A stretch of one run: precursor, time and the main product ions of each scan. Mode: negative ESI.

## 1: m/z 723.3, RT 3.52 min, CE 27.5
696.9 5
703.6 8
707.8 100
712.1 6

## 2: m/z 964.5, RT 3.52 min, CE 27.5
717.1 5
937.9 8
938.5 11
944.0 100
946.8 4
949.5 14
950.1 31
952.5 7

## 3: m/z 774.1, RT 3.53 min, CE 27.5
726.1 5
754.2 14
754.9 7
758.6 100
762.9 9

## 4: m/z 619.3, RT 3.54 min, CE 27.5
483.8 9
603.1 19
606.7 100
610.1 9

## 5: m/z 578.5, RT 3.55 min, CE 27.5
473.9 8
477.7 5
483.9 14
562.6 18
566.0 100
567.1 10
569.4 42

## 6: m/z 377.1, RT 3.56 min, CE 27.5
244.0 5
297.1 100
298.1 22
332.1 11

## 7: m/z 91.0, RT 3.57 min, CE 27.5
59.0 4
71.0 5
88.9 3
91.0 100

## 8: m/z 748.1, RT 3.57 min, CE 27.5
516.9 14
667.2 6
689.1 9
692.4 11
699.3 11
703.5 83
710.0 18
711.0 13
714.0 13
714.6 100
721.5 6
728.3 9
732.5 71
737.0 26

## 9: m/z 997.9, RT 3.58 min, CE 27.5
708.5 10
936.9 4
952.9 9
971.0 4
976.7 85
977.4 100
979.4 4
982.9 83
983.7 18
985.0 4
986.2 6

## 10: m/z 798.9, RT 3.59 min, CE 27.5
749.9 6
753.8 5
754.4 66
760.9 15
765.3 100
775.6 12
782.8 9
783.5 19
787.9 12

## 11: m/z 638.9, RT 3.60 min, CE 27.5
472.1 7
506.8 8
510.7 6
516.7 23
517.6 19
600.1 7
603.3 100
612.0 45
618.0 7
623.0 5
626.4 57
628.7 6
630.0 18

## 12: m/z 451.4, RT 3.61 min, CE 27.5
225.1 100
226.2 10
367.3 15
433.4 55
434.4 14

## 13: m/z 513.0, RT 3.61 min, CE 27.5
328.5 7
394.9 12
424.6 15
426.4 7
450.9 10
451.5 100
468.3 15
469.3 16
470.3 16
483.4 11
493.6 12
494.5 9
495.4 24
496.4 9

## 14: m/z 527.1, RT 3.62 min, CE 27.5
394.2 5
396.1 8
449.3 6
451.4 100
482.2 14
483.7 7
486.3 5
497.0 7
497.8 8
499.4 6
508.1 14
509.2 18
510.2 6
515.2 9

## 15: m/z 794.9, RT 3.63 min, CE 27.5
742.4 4
776.6 12
785.7 100
786.7 15

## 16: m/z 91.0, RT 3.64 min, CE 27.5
59.0 3
71.0 5
88.9 2
90.9 100

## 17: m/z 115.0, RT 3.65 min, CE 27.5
71.0 5
97.0 1
115.1 100

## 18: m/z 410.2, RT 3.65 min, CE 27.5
128.0 27
219.3 9
263.1 58
264.2 6
281.2 57
282.2 8
329.2 7
348.2 5
392.2 100
393.2 17

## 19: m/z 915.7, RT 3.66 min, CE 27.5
897.7 12
898.7 6
906.7 100
907.5 16

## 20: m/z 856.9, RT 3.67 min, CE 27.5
716.8 8
746.8 4
793.0 22
797.0 100
797.9 15
801.5 20

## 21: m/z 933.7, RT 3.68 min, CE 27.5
539.3 4
591.2 6
681.4 19
682.2 13
700.9 8
701.9 5
709.0 5
710.1 100
711.0 17
767.7 15
916.6 5
924.7 9
925.5 7

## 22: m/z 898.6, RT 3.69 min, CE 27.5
785.7 15
839.7 8
846.7 6
854.5 19
855.3 6
861.7 38
862.5 6
867.6 7
876.6 100
877.7 9
883.4 5

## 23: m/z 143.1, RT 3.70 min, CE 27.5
101.9 1
124.9 1
143.0 100

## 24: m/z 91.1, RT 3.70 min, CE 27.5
59.0 5
71.0 7
88.9 4
91.0 100

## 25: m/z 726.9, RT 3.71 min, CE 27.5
483.8 5
674.1 4
696.3 18
700.1 4
706.4 5
707.0 20
711.4 100
715.5 8
717.2 4

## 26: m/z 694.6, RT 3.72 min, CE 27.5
672.7 10
683.5 100

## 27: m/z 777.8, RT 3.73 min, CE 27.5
717.1 9
726.0 15
727.0 4
757.6 15
758.4 5
762.1 100
763.0 14
764.2 6
766.4 7

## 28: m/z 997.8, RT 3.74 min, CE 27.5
710.1 9
719.2 16
745.7 29
746.6 8
765.2 14
773.3 17
774.2 100
775.0 20
822.6 9
831.7 11
897.7 13
898.8 6
980.2 15
988.6 11

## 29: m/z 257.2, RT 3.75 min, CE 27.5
195.2 46
196.1 7
239.2 100
240.1 14

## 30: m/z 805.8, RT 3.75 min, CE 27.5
786.3 13
790.5 100
795.0 5

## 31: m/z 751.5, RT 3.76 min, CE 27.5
506.9 7
516.9 21
673.9 11
696.1 35
706.9 52
707.7 8
713.2 18
717.9 93
718.5 27
735.4 8
736.0 100
736.6 7
740.0 19
740.8 8

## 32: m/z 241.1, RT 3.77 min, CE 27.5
198.0 100
199.0 13

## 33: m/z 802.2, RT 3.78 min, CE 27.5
516.7 5
708.6 5
757.8 36
758.5 11
764.5 13
766.5 5
768.9 100
775.9 21
780.1 8
783.0 5
786.7 33
787.5 7
790.9 14

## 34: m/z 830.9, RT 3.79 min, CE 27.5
766.6 6
775.6 6
777.2 5
781.9 5
786.3 92
787.3 10
792.9 9
797.2 100
815.1 57
815.7 34
819.7 5
820.5 5

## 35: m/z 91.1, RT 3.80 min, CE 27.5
59.0 7
61.1 1
70.9 8
88.9 3
90.9 100

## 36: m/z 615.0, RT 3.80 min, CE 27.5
423.4 6
570.5 9
577.1 5
581.6 100
594.8 5
599.4 48
601.4 10
603.7 12

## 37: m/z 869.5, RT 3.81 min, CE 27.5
618.4 5
738.4 100
739.4 40

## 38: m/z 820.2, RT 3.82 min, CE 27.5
472.2 5
487.4 13
702.2 13
703.0 5
724.1 9
761.0 5
765.7 7
769.8 16
775.9 100
798.1 8
801.9 25
802.7 5
808.1 40
809.1 6

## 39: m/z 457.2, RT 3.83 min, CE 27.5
311.1 6
313.2 18
314.2 5
343.2 19
345.1 100
346.1 21
375.2 53
376.4 19
377.2 92
378.2 19

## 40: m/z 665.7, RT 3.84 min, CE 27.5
487.4 5
627.9 8
632.4 100
652.3 7

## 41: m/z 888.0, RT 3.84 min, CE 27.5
487.4 21
496.3 7
795.4 10
801.4 7
825.7 29
826.7 10
837.7 12
843.5 100
865.6 8
866.4 7
869.5 34
870.3 19
871.7 7
875.7 57

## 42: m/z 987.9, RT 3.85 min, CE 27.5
728.6 21
756.9 18
757.7 9
764.2 78
765.1 26
791.7 14
792.6 100
793.5 19
841.2 13
850.2 11
875.9 20
876.7 38
887.8 12
969.9 10

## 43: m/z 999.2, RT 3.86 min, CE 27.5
663.1 13
775.2 27
792.7 21
802.9 12
803.5 24
804.2 25
843.2 10
887.3 22
888.3 10
905.0 18
969.3 31
977.9 100
978.5 67
982.9 18

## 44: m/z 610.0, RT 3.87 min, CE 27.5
423.6 9
581.1 5
588.0 14
590.1 9
591.1 16
592.0 16
592.9 8
594.1 87
595.1 30
596.7 100
597.5 47
598.2 10
599.1 8
600.2 53

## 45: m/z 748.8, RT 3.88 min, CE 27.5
421.6 6
442.0 5
648.0 12
654.3 7
663.1 100
664.1 11
692.4 5
715.1 20
715.9 4

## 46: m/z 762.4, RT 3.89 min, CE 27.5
732.0 12
734.8 6
736.3 10
737.0 6
739.3 38
740.0 17
742.7 11
744.0 76
747.1 100
750.3 16
751.2 30
752.1 7

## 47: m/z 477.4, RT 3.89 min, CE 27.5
391.3 100
392.4 22
415.3 68
416.5 16
459.3 50
460.3 12

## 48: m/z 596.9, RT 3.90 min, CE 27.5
423.5 7
556.2 5
563.6 5
573.8 8
577.1 6
578.4 26
579.1 4
580.4 6
581.3 13
584.8 22
585.9 100

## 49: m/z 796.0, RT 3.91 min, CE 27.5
727.2 24
755.3 42
756.1 55
759.4 33
765.5 82
771.6 53
774.9 23
775.6 40
776.4 20
780.0 100
781.0 44
781.6 52
783.9 19
786.0 80

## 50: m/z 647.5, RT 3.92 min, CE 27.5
602.8 9
607.1 17
609.6 6
614.5 12
615.9 5
618.8 6
628.2 21
629.1 8
630.9 17
631.7 10
635.7 100

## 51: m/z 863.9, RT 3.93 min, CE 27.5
764.1 10
799.5 10
809.4 7
837.7 24
838.6 9
841.6 24
842.3 11
843.6 19
844.3 12
845.5 8
847.7 100
848.6 23
851.6 14
853.7 63

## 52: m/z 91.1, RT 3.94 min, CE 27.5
58.9 5
70.9 8
88.9 2
90.9 100

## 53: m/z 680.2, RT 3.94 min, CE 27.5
661.8 14
668.7 6
669.4 100

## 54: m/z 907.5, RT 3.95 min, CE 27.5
826.1 7
876.1 16
877.0 7
882.4 27
883.4 9
885.2 15
886.4 30
887.4 20
888.4 7
891.2 89
892.3 66
895.2 9
896.5 25
897.2 100

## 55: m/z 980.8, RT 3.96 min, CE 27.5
721.7 36
742.4 10
750.1 21
757.2 75
758.0 12
776.5 7
784.9 23
785.7 100
786.6 27
834.2 9
843.2 13
880.7 22
963.4 10
971.8 13

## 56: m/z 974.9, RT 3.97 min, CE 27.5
349.2 7
875.0 4
901.1 6
947.4 4
948.9 12
952.6 12
953.5 8
954.7 17
955.6 17
959.0 100
959.9 15
962.8 14
964.7 37
965.4 13

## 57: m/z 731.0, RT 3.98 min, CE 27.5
618.9 9
640.3 8
657.4 10
663.6 16
668.4 46
671.5 12
675.8 100
686.3 7
695.2 8
698.3 16
712.7 7
713.3 13
716.0 12
718.9 20

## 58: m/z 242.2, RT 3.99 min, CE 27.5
181.1 60
182.1 4
225.0 100
226.1 11

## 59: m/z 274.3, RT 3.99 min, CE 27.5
200.0 6
230.1 100
231.2 19

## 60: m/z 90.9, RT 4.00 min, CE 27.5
58.9 4
71.1 6
88.9 1
90.9 100

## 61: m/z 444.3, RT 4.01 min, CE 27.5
127.8 14
146.0 13
181.0 7
225.0 16
314.1 31
315.3 43
316.2 10
382.3 15
399.3 6
400.2 100
401.2 27
425.6 22
426.2 61
427.2 22

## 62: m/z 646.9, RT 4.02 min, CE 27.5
487.3 5
602.8 5
613.6 100
614.3 16
631.3 8
633.7 13

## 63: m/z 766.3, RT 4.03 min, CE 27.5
697.0 14
725.7 58
735.6 83
741.6 53
742.3 33
744.4 15
745.5 49
746.3 43
747.3 14
749.9 14
750.5 26
751.7 100
752.3 13
756.2 75

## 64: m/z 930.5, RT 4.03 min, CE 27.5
487.4 18
496.3 18
843.6 18
875.8 17
876.6 16
879.9 20
886.1 100
886.9 25
889.7 78
908.5 30
912.5 72
913.2 17
914.6 17
918.3 29

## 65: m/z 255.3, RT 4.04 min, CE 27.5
114.3 25
126.0 15
129.1 15
149.1 17
183.0 19
192.2 17
193.1 27
197.2 22
208.5 29
210.0 17
211.1 96
214.2 22
237.2 99
255.2 100

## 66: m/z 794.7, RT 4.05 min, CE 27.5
763.9 10
767.3 6
768.6 13
771.4 34
772.3 30
774.6 22
776.1 83
777.1 9
779.0 100
779.8 21
780.8 6
782.3 30
783.2 36
784.0 9

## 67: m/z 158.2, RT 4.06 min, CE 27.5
61.0 1
95.1 1
111.1 1
113.1 1
114.1 1
116.2 1
125.0 1
129.0 1
139.0 1
140.2 1
158.3 100

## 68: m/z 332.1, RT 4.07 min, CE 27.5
167.2 4
211.1 14
245.0 100
246.1 6

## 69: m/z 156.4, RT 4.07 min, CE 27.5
86.1 1
111.1 1
112.1 1
113.0 1
114.9 1
116.9 1
120.0 1
123.9 1
125.9 1
128.0 1
129.1 1
137.1 1
139.1 1
156.3 100

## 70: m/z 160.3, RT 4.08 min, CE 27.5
159.1 100
160.1 16

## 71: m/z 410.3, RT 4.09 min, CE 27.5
128.1 18
281.2 83
282.1 12
366.4 13
392.2 100
393.3 19

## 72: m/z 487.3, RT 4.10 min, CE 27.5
291.3 7
322.1 7
324.4 10
358.3 8
397.2 8
400.3 8
426.0 7
442.0 7
443.1 9
451.4 7
459.8 7
468.6 14
469.3 100
470.3 21

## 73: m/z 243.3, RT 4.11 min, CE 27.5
78.8 100
225.2 4

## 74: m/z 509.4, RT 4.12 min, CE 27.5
389.3 36
390.4 9
473.2 11
474.3 4
491.2 100
492.3 28

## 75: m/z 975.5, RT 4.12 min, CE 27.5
487.3 100
567.2 39

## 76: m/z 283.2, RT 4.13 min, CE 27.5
221.2 100
222.2 11
265.2 69
266.2 8

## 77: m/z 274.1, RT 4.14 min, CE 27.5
200.0 100

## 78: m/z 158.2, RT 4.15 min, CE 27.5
99.1 1
112.4 2
113.1 2
139.0 2
158.1 100

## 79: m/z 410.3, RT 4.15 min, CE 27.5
127.9 18
281.2 79
282.2 11
366.2 12
367.3 4
392.2 100
393.3 16

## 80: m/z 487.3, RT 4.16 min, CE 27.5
222.2 9
227.2 31
383.1 9
384.5 8
442.2 34
443.2 26
444.3 100
456.5 9
465.5 10
466.3 8
468.4 10
469.4 30
470.2 29
480.2 9

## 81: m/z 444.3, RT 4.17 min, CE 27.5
128.0 31
146.0 31
271.2 20
272.2 4
314.4 24
315.2 57
316.3 7
354.2 8
382.2 6
400.3 52
401.4 10
426.2 100
427.2 13

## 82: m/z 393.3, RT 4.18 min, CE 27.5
313.2 100
314.4 16

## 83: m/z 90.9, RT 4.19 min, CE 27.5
59.0 4
71.0 6
88.9 4
90.9 100

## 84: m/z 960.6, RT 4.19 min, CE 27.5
444.5 16
557.0 18
600.6 13
783.9 14
798.3 22
871.0 13
897.4 18
913.5 12
915.3 21
935.6 11
937.8 14
942.5 73
944.1 38
945.3 100

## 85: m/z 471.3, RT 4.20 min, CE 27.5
339.2 12
352.3 28
353.5 8
356.4 26
357.4 8
396.3 100
397.3 24
409.4 46
410.3 15
414.2 9
427.3 52
428.3 14
453.3 46
454.4 10

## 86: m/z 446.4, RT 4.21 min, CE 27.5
127.9 29
146.0 8
180.1 6
272.6 5
273.3 16
316.3 5
317.2 13
384.3 11
401.4 7
402.4 57
403.3 15
427.2 9
428.2 100
429.2 31

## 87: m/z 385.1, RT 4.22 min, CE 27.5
305.1 100
306.2 18

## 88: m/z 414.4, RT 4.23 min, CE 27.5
277.2 10
321.3 12
322.6 6
339.3 81
340.3 15
352.3 68
353.3 16
355.3 4
357.4 15
370.2 43
371.2 12
396.3 100
397.3 31

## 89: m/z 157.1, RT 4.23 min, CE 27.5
59.0 1
111.0 1
112.9 7
115.0 1
124.9 1
127.1 1
129.2 1
139.0 4
157.1 100

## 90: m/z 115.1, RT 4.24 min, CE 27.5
71.0 8
97.0 1
115.0 100

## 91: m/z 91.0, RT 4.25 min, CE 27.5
59.0 4
71.0 6
89.0 3
90.9 100

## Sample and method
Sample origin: Rattus norvegicus
Acquired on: Thermo Q Exactive Orbitrap
Preparation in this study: Brain hemisphere flash frozen in liquid nitrogen; reversed phase ACE Excel 2 C18-PFP column (100 x 2.1 mm, 2 um); Thermo Q Exactive Orbitrap, positive and negative modes.
Study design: Study of cerebral metabolite pools in rat brain after acute cocaine injection and after withdrawal following repeated cocaine, compared with controls.
Material: brain tissue
Method: negative mode, reversed phase C18-PFP
Sample: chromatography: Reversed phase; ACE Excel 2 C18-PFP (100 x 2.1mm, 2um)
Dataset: Cocaine administration and withdrawal
